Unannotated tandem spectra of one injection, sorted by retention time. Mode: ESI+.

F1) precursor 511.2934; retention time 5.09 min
105.070 13
107.047 19
107.086 13
119.087 15
121.063 11
121.101 15
131.086 21
133.101 15
145.101 30
147.119 12
155.086 10
157.100 24
159.116 55
161.130 16
171.114 20
173.132 42
183.121 27
184.073 11
185.133 18
199.148 18
211.149 18
213.162 18
215.179 16
225.169 12
227.179 25
239.179 34
240.184 20
255.175 27
256.178 12
257.190 100
258.193 11
275.201 14
331.223 24
347.220 32
349.236 33
350.237 21

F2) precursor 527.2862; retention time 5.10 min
72.922 20
95.117 20
97.066 25
104.107 21
107.051 21
117.069 49
119.087 21
121.067 31
127.032 21
133.066 26
135.081 46
143.086 24
145.098 26
148.088 21
161.095 22
163.075 31
169.091 51
175.113 30
184.079 29
189.126 20
209.093 24
211.130 30
213.080 21
227.171 21
227.201 26
243.180 21
279.156 22
284.049 21
291.184 21
299.057 23
307.147 20
343.045 21
347.224 100
348.216 26
363.228 21
405.248 20

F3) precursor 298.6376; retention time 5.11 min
91.054 17
104.105 52
105.068 15
105.110 13
112.991 13
125.000 22
129.072 21
131.003 13
131.083 15
132.087 19
133.060 12
136.930 13
145.099 13
162.948 40
166.065 14
166.947 12
180.957 58
181.025 28
184.073 100
184.122 12
185.076 16
197.049 17
198.968 22
207.015 12
207.998 12
210.967 26
216.973 15
226.015 16
238.983 14
240.098 63
249.081 15
254.988 18
258.034 14
262.131 12
273.117 16
296.062 33

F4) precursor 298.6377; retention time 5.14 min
93.070 32
104.109 51
104.125 22
117.070 47
119.051 19
123.080 20
125.000 66
128.064 23
129.074 19
131.087 21
141.067 23
143.083 21
149.029 26
149.094 19
157.098 27
158.038 19
159.093 19
162.942 86
169.103 20
180.956 30
181.026 24
184.072 100
192.957 50
198.967 42
199.969 20
210.969 30
213.057 22
215.083 20
217.044 20
222.018 28
223.059 20
226.020 20
232.096 19
240.030 26
240.098 61
263.095 24

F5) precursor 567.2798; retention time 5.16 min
137.094 8
165.098 8
179.074 9
184.075 14
184.847 8
192.956 8
196.132 8
197.053 9
209.079 8
241.071 8
251.126 9
275.065 10
279.107 8
281.105 8
291.333 8
305.069 8
345.123 9
352.860 10
357.142 8
357.184 9
358.120 11
359.136 9
360.123 8
377.160 8
384.180 9
388.139 9
408.713 9
438.703 8
439.157 40
441.173 100
442.180 19
548.256 8
549.267 12
565.262 10
565.325 13
567.281 18

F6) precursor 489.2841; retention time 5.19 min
95.084 5
104.105 5
108.050 5
115.074 5
119.084 5
121.106 5
125.071 5
128.037 5
135.079 5
171.011 5
184.079 9
187.140 4
197.125 5
199.114 5
207.006 5
211.127 5
235.178 5
249.114 7
251.117 5
252.061 5
264.074 7
265.045 5
279.119 17
293.133 5
339.094 5
340.114 5
349.167 5
350.170 5
351.185 10
379.177 5
391.072 5
405.202 7
419.216 5
449.110 5
459.254 7
489.282 100

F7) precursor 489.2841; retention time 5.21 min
95.086 14
97.026 7
98.061 8
111.079 7
121.101 14
131.084 7
132.018 8
135.112 7
149.132 12
150.136 7
159.083 7
159.116 8
170.998 8
177.007 8
179.907 7
200.014 7
203.059 8
208.150 8
209.071 7
215.095 7
215.175 13
223.076 8
227.114 9
233.190 8
235.029 9
235.187 9
256.997 8
260.134 8
266.054 8
283.164 8
297.137 8
361.170 7
425.699 9
472.272 7
487.337 8
489.281 100

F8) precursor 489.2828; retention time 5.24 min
119.084 7
133.097 10
135.114 10
139.140 6
145.104 6
159.078 6
159.118 6
175.042 6
197.089 6
202.034 7
205.120 6
217.093 7
221.117 6
227.048 6
240.092 6
250.127 8
251.121 11
252.158 6
263.098 6
268.980 6
285.981 6
305.096 7
309.926 6
314.046 6
316.134 7
330.681 7
352.176 6
355.159 12
373.162 12
377.060 6
379.173 8
403.176 10
407.169 6
433.265 6
487.328 7
489.279 100

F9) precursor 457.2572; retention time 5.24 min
103.039 15
121.099 15
139.034 17
143.086 15
149.028 16
151.015 15
153.066 15
163.015 18
163.104 16
168.093 17
169.095 17
203.068 15
223.085 17
225.097 16
227.057 13
229.122 21
241.083 15
243.018 13
255.147 13
266.914 18
268.073 16
275.128 13
287.062 18
298.063 14
320.155 15
324.106 14
341.112 16
353.125 15
373.205 13
387.175 21
389.230 18
394.104 16
439.247 15
440.264 13
455.240 15
457.256 100

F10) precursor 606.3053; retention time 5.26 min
99.136 12
104.108 17
119.087 14
121.099 26
135.115 14
139.077 20
143.086 19
147.082 11
147.123 13
149.126 11
155.082 11
167.105 13
175.110 19
175.145 16
184.072 100
189.171 11
193.161 13
195.216 11
202.064 17
215.175 13
226.139 16
235.119 12
241.143 20
252.117 12
255.164 17
258.205 12
267.201 12
281.173 20
329.254 17
372.133 12
385.282 12
403.282 36
404.275 17
421.295 26
501.273 16
517.321 12

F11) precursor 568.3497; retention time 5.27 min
104.107 19
109.104 11
117.070 11
123.040 11
131.079 10
132.101 38
158.108 10
177.065 11
183.087 11
187.034 12
196.093 12
219.145 10
233.128 13
234.138 10
235.099 10
273.125 10
291.136 14
295.075 11
306.154 16
307.161 12
311.224 11
317.161 10
322.657 12
328.175 15
331.100 33
338.940 10
355.162 11
360.132 12
361.211 14
405.195 20
415.180 12
442.241 100
443.244 35
449.190 10
550.347 11
568.348 17

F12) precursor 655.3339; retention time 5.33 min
93.071 23
95.085 26
97.027 100
105.069 35
109.101 30
117.069 22
119.083 33
121.101 35
127.038 41
129.055 40
131.085 26
132.090 26
133.101 30
135.113 22
145.048 79
145.101 30
159.117 31
161.134 77
163.059 28
169.099 65
171.065 31
171.117 24
173.133 75
175.145 25
184.071 35
187.112 23
193.123 23
215.180 45
227.177 26
229.196 48
237.164 24
239.179 23
257.189 69
331.226 77
332.227 39
475.257 29

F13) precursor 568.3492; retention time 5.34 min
109.102 27
117.068 28
121.099 18
137.129 17
143.019 17
157.099 17
159.114 19
161.095 18
171.134 20
173.134 19
184.073 100
185.079 27
187.146 19
194.095 17
195.119 18
199.143 22
261.024 18
266.187 19
275.124 36
277.113 17
311.074 20
314.252 19
348.671 19
356.650 18
357.149 21
361.206 32
362.218 26
363.220 18
379.282 18
385.277 76
386.275 20
395.173 18
396.091 19
442.242 56
443.246 51
444.261 20

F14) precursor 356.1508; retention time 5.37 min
114.012 21
119.084 22
120.028 24
122.014 22
131.001 31
147.035 46
149.004 22
149.026 25
155.031 26
156.036 86
158.997 32
165.054 25
168.060 22
175.087 26
182.038 24
183.006 21
183.047 25
185.086 22
192.023 29
193.056 24
194.099 22
195.105 27
203.159 27
228.057 42
237.059 51
240.108 23
243.049 23
262.095 23
275.120 100
275.151 26
321.225 23
337.176 29
339.189 32
340.220 22
354.172 33
356.152 39

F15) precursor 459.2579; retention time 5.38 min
97.029 18
123.078 15
130.079 20
141.022 16
144.087 17
153.052 22
156.038 18
157.047 16
162.135 17
171.138 19
179.041 17
189.125 21
209.024 22
214.154 19
216.021 15
219.065 20
232.072 22
239.093 19
240.099 21
259.060 18
275.052 22
322.010 21
323.222 18
345.157 19
347.149 18
354.151 18
357.131 17
359.074 19
367.186 17
371.145 16
375.187 17
393.070 17
416.263 39
457.167 20
457.260 28
459.254 100

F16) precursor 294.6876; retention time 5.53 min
93.077 16
98.987 19
104.108 33
105.108 20
107.082 36
109.099 16
111.050 17
114.965 17
117.994 15
125.001 32
133.098 19
135.077 22
137.058 35
144.044 22
147.077 19
157.099 17
161.963 22
166.058 18
171.112 18
179.143 64
181.105 19
183.111 16
184.072 100
185.033 17
185.076 17
193.050 16
205.082 19
215.180 17
228.090 17
230.108 24
233.192 17
241.012 21
245.106 40
248.004 18
248.202 19
289.258 18

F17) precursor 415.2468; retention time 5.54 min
90.978 64
105.071 60
114.022 58
119.088 66
119.105 80
121.057 61
128.065 60
136.933 66
139.110 62
143.083 100
144.099 64
146.978 62
147.079 64
158.053 74
180.072 56
185.077 63
187.009 61
187.045 76
189.018 63
192.004 59
203.039 69
211.114 63
212.067 57
213.025 82
219.118 60
223.068 57
224.080 60
229.038 60
237.073 94
270.091 63
275.045 61
275.118 58
290.122 60
295.119 67
317.054 58
336.062 62

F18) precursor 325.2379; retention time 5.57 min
93.071 19
104.103 21
105.071 31
107.086 25
109.102 32
110.110 26
114.092 22
117.072 29
119.086 31
121.101 45
123.081 31
124.080 21
129.073 33
131.082 50
133.101 31
135.115 32
136.931 100
139.098 20
149.132 24
153.017 32
154.941 46
157.104 35
162.946 27
166.076 21
174.949 32
179.145 34
192.957 20
197.078 24
198.970 44
199.033 23
201.062 20
209.150 20
210.971 37
215.175 25
229.981 20
247.985 25

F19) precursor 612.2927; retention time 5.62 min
119.084 9
120.966 12
131.087 8
133.100 7
146.981 8
176.996 7
177.171 9
184.074 56
185.080 15
201.158 12
207.999 100
209.000 11
219.051 6
313.253 9
330.161 6
337.254 6
368.965 6
375.084 6
387.289 36
409.273 7
410.260 7
425.263 27
426.269 8
427.281 20
431.284 13
438.487 6
443.269 8
456.045 7
505.198 6
507.245 20
523.243 9
552.274 8
588.865 6
594.287 16
595.276 7
610.376 7

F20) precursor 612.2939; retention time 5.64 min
104.109 9
120.970 9
127.044 10
132.047 9
135.116 9
176.991 12
184.075 22
189.987 11
197.128 9
207.998 100
217.158 14
263.118 13
282.037 23
311.063 10
329.167 9
354.893 9
361.189 10
369.226 13
387.284 12
402.178 10
403.282 15
425.267 39
426.270 13
427.284 28
428.291 13
431.280 25
507.248 45
508.260 15
523.236 16
551.274 35
552.279 9
555.263 10
594.331 11
595.283 11
603.619 9
610.282 12

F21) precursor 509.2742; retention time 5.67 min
95.086 17
104.109 25
119.090 13
123.083 14
124.999 18
129.073 15
145.102 14
147.078 14
156.033 14
157.099 15
172.121 13
173.128 14
179.051 16
184.074 14
186.075 13
200.028 18
202.043 16
206.140 14
235.092 20
239.177 15
241.130 18
252.997 15
253.054 13
257.122 14
263.066 15
296.133 14
321.668 13
325.017 13
346.163 25
355.156 15
370.163 17
405.791 14
417.206 14
431.213 14
507.327 14
509.275 100

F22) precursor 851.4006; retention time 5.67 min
138.065 5
209.073 5
216.150 5
331.228 4
338.171 4
356.199 4
379.188 5
388.299 5
415.243 7
417.262 7
433.241 6
435.270 20
437.192 100
438.198 30
439.200 7
445.252 10
447.237 9
452.203 4
453.174 8
455.240 9
456.245 5
457.255 33
458.264 11
459.263 5
461.296 5
466.254 4
506.188 4
533.265 14
534.273 7
543.746 5
545.116 5
561.217 5
605.341 4
612.259 5
613.250 5
618.242 7

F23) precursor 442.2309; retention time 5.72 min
95.087 17
111.022 17
112.988 17
123.060 16
125.020 15
137.096 17
143.081 15
155.105 40
156.033 36
161.135 15
162.148 15
173.136 17
189.002 16
191.109 19
193.125 15
217.036 15
227.093 19
234.038 15
259.143 15
267.123 16
275.122 100
275.207 16
276.129 23
293.052 26
294.061 27
299.197 16
304.065 15
313.145 35
331.154 16
337.114 18
355.170 16
357.199 15
391.175 19
406.712 16
413.244 18
422.720 20

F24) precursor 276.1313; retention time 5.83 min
74.891 7
93.070 7
95.086 7
96.014 8
97.029 9
98.974 19
101.010 8
106.074 8
109.025 7
110.012 8
112.991 29
113.009 8
117.022 8
117.068 9
119.086 26
120.026 14
127.152 8
131.001 58
139.039 8
143.002 10
147.030 25
149.010 22
152.986 8
156.036 100
158.994 8
161.133 9
173.132 10
184.073 29
189.004 7
191.023 11
203.022 14
205.037 11
227.020 13
233.035 10
240.268 8
265.113 11

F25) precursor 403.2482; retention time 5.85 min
101.061 11
106.078 12
121.026 13
123.080 14
125.000 10
130.038 13
133.030 12
139.007 10
158.995 11
161.133 10
164.083 10
165.088 9
180.150 10
189.169 10
193.082 13
197.050 11
199.061 11
205.118 11
209.090 11
225.098 12
234.111 10
261.148 25
263.126 26
264.128 12
269.062 11
272.855 13
285.171 13
293.137 21
297.243 11
301.119 11
303.074 10
320.188 10
345.249 10
381.214 11
401.232 13
403.248 100

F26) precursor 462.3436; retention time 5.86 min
95.047 14
103.037 15
104.106 56
105.110 14
120.044 14
123.113 25
129.069 16
132.102 38
133.099 18
146.048 17
147.117 17
155.010 37
155.083 15
157.101 18
158.996 15
164.036 19
167.106 17
183.114 23
184.072 36
195.034 21
199.055 15
199.075 16
203.108 14
207.010 16
213.040 25
222.110 15
234.135 16
259.082 16
327.995 15
352.102 20
355.174 16
357.212 18
389.080 17
410.264 15
429.127 16
462.346 100

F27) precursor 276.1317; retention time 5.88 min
91.054 10
97.030 10
98.978 9
105.069 26
110.974 11
112.991 14
119.086 16
120.089 8
127.035 7
129.070 9
131.001 100
133.100 17
135.079 11
140.985 12
143.000 9
149.012 51
156.034 53
158.034 8
158.998 10
161.071 9
161.130 10
167.022 10
173.012 9
175.025 12
177.123 9
191.021 27
194.936 10
201.009 10
203.023 11
205.040 7
227.022 13
228.018 8
230.954 8
233.034 16
235.097 15
237.031 12

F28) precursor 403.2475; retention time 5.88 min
95.084 9
105.082 12
110.997 10
118.085 15
126.063 12
127.033 11
134.065 11
137.096 25
145.102 13
147.079 11
155.068 12
156.043 11
163.122 14
164.115 10
167.104 10
176.933 11
180.113 10
183.118 10
192.048 13
197.055 10
202.116 11
237.046 9
239.085 11
263.121 10
265.139 11
267.113 10
276.129 13
277.169 12
279.000 10
282.987 10
291.170 11
297.089 12
335.202 10
383.050 10
401.233 20
403.245 100

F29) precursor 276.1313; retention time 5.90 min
86.060 20
98.975 35
100.011 20
102.040 23
107.086 20
112.991 48
117.067 20
119.086 21
120.089 30
131.002 82
132.007 19
133.100 57
137.059 27
147.118 41
149.077 23
152.990 24
156.035 100
158.086 24
160.119 19
161.070 27
161.135 19
162.137 22
173.014 19
173.097 21
178.891 20
183.073 20
183.119 21
193.975 19
199.114 22
207.023 22
219.021 53
224.071 22
235.096 31
253.116 67
255.154 20
271.115 40

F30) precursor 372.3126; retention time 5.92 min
85.027 13
93.069 11
95.084 26
111.117 11
112.992 10
117.066 11
119.089 12
129.072 17
133.101 10
135.083 11
135.111 10
137.063 10
138.062 12
143.082 11
144.102 100
147.077 10
159.116 29
161.029 13
170.992 10
171.118 10
173.126 12
174.101 10
184.071 18
185.136 11
198.962 12
211.144 12
227.147 18
235.168 11
239.177 11
243.167 12
244.074 12
297.164 10
313.239 27
345.086 10
353.174 10
372.312 52

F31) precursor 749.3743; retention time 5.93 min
93.071 5
99.047 4
159.008 4
175.113 4
191.078 4
253.113 4
256.137 5
291.194 4
321.257 4
341.178 4
349.199 6
355.187 5
367.179 4
369.201 5
371.175 4
371.217 9
372.216 4
383.168 4
383.299 4
383.666 5
385.190 6
402.228 4
403.244 100
404.248 16
415.243 7
419.283 5
442.772 4
453.875 4
481.180 4
482.219 4
487.315 5
500.143 4
534.218 4
540.691 4
747.372 4
749.374 70

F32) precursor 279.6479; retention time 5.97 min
102.022 11
104.106 17
105.110 11
125.000 51
130.026 12
132.008 11
133.065 12
136.932 27
143.000 11
149.133 13
155.976 12
158.040 20
160.986 11
162.036 12
162.947 15
164.929 12
165.033 14
166.062 17
173.097 11
180.960 25
181.023 26
181.081 12
184.073 100
185.072 12
193.114 12
198.962 22
210.967 25
211.075 12
216.976 11
228.971 17
240.100 33
241.114 16
243.745 12
249.159 12
259.146 12
260.150 12

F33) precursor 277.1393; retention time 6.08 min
93.073 7
95.087 7
97.029 11
98.975 10
100.017 6
101.011 8
109.102 11
110.012 7
117.019 17
119.086 11
120.024 6
123.021 7
124.994 8
131.002 52
132.008 9
132.031 7
147.028 28
149.013 52
149.097 6
156.036 100
158.030 11
158.995 8
163.149 8
177.007 15
181.124 7
191.022 14
203.026 11
211.983 7
215.156 7
217.036 11
227.027 10
233.034 9
235.048 9
235.101 7
255.138 6
277.141 11

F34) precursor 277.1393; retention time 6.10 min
91.055 26
95.084 13
99.996 14
105.020 13
109.023 14
112.988 16
118.029 27
120.024 13
122.115 13
123.118 13
124.027 13
131.001 100
131.079 12
137.091 13
138.023 13
138.974 13
141.070 13
147.031 21
149.013 22
156.035 89
157.030 13
158.091 13
158.992 29
183.098 13
188.149 14
190.018 12
195.993 21
203.020 17
217.036 18
218.053 14
223.030 12
227.020 23
229.997 13
230.959 12
235.103 16
251.040 13

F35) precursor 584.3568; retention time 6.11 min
104.106 19
117.072 13
130.061 13
159.113 15
171.027 17
183.122 14
184.072 46
209.122 15
221.049 13
224.024 13
245.157 13
247.162 13
252.146 13
265.140 28
273.161 13
289.204 13
294.180 14
295.120 14
306.158 14
309.198 13
315.119 15
330.146 15
343.148 15
359.223 18
368.195 15
388.206 13
401.260 14
452.516 15
459.259 13
473.334 13
497.259 16
513.299 14
525.285 100
526.285 41
573.250 15
581.350 15

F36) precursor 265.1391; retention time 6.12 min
86.999 14
109.099 14
110.011 17
115.023 16
118.026 18
119.019 15
120.026 16
123.049 14
126.099 15
129.030 16
131.001 100
131.023 21
132.022 15
132.968 15
133.097 15
137.026 15
138.025 15
147.030 47
147.118 18
148.024 19
149.013 50
154.090 17
156.035 95
158.026 14
158.998 14
167.019 15
175.063 13
176.073 15
191.020 14
195.124 13
199.974 15
203.022 21
207.129 16
221.028 15
227.024 22
231.154 15

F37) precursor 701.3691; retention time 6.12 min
131.050 10
184.068 15
194.105 10
261.139 10
264.119 9
271.142 10
281.062 9
299.155 9
330.171 9
345.198 16
346.207 10
355.166 9
357.172 9
359.180 35
360.189 10
361.230 9
362.143 11
366.157 11
367.187 9
383.225 14
385.191 9
389.240 10
407.286 9
432.812 10
447.222 9
459.263 9
477.228 9
491.744 11
515.295 9
534.292 9
549.804 11
568.187 9
669.322 9
683.150 10
699.347 13
701.370 100

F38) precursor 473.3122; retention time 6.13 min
95.088 12
97.030 11
101.059 14
121.101 11
124.999 22
135.114 12
137.098 11
149.129 24
159.125 12
184.073 100
185.073 15
192.178 11
209.051 13
216.034 12
221.037 14
221.061 13
237.035 11
237.216 14
239.052 26
240.103 22
249.957 11
251.059 29
253.071 16
267.127 12
268.132 11
269.067 37
311.260 44
312.267 19
356.156 13
360.223 11
369.201 17
370.220 14
375.182 13
383.278 13
391.173 14
471.280 25

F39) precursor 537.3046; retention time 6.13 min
104.106 14
119.069 12
123.043 12
141.077 9
147.031 10
149.128 10
161.136 17
174.098 10
175.018 10
184.075 24
188.149 9
189.136 13
189.168 9
202.167 9
203.156 10
209.018 8
211.153 9
214.029 12
221.191 10
246.049 12
253.136 11
261.056 10
281.102 12
295.089 11
311.249 9
349.243 9
357.033 11
371.174 8
372.940 10
377.264 9
395.156 9
407.214 10
459.216 8
461.320 26
475.291 10
537.302 100

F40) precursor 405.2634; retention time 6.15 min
105.067 17
117.068 20
121.064 15
123.045 18
149.133 14
165.088 15
166.076 15
171.086 14
171.120 18
173.136 15
179.081 14
183.079 20
184.068 30
205.044 28
213.127 15
213.159 14
215.014 16
215.081 18
246.003 16
248.914 15
263.123 20
263.158 29
278.944 18
282.141 16
288.261 15
290.051 17
296.996 14
305.145 17
323.115 14
339.230 14
352.064 14
361.189 14
366.176 15
383.143 16
403.208 16
405.263 100

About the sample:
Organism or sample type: Acropora yongei
Mass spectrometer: maXis
Study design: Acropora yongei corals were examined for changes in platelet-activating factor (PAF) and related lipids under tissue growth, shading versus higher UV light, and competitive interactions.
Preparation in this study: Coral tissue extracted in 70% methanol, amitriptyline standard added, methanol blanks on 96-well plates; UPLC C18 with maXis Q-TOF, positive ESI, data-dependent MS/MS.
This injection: extract: 70% methanol; material: coral tissue extract; method: C18 UPLC, positive ESI, maXis Q-TOF
Dataset: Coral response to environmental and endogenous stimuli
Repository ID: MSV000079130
